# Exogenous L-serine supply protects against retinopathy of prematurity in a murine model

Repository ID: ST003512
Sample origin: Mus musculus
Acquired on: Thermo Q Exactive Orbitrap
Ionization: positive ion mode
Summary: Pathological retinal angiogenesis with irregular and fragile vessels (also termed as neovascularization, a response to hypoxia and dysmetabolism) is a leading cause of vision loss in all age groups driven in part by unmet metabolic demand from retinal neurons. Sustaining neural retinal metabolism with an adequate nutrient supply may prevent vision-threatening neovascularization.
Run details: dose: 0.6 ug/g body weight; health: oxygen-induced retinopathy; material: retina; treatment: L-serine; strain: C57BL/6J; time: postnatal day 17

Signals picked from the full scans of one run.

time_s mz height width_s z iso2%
161 603.5335 3.5e4 6 - -
161 695.5017 3.4e4 10 - -
161 337.2726 2.8e4 6 - -
161 651.5335 2.7e4 10 - -
161 788.5413 2.6e4 10 - -
161 532.4382 2.6e4 36 - -
162 599.5023 2.3e5 10 1 -
162 627.5335 2.0e5 10 1 11
162 876.5571 1.1e5 10 1 -
162 904.5878 9.8e4 12 1 -
162 625.5180 7.3e4 9 1 -
162 902.3921 6.2e4 9 - -
162 859.5290 4.0e4 10 1 -
162 464.1097 3.8e4 9 - -
162 887.5608 3.6e4 12 - -
162 536.5027 3.1e4 6 - -
162 564.5338 2.7e4 9 - -
162 538.5185 2.6e4 6 - -
163 476.1059 9.2e4 10 - -
163 469.1134 7.5e4 9 - -
163 654.3305 5.6e4 9 - -
163 313.2726 4.4e4 20 - -
163 194.1532 3.3e4 170 - -
163 630.5081 2.8e4 11 - -
163 839.5312 2.6e4 6 - -
165 467.1179 1.4e5 11 - -
165 475.0982 1.3e5 11 - -
165 369.3506 5.2e4 21 - -
165 355.0687 4.8e4 15 - -
165 467.1079 4.7e4 9 - -
165 419.3143 4.5e4 26 - -
165 391.2829 4.3e4 11 - -
165 447.3458 4.0e4 9 - -
165 852.5515 3.6e4 9 - -
165 575.0604 3.6e4 9 - -
165 577.0587 3.2e4 6 - -
165 312.0366 2.9e4 13 - -
167 830.5676 2.0e5 14 1 -
167 428.0499 1.8e5 13 1 59
167 906.5983 1.6e5 14 1 -
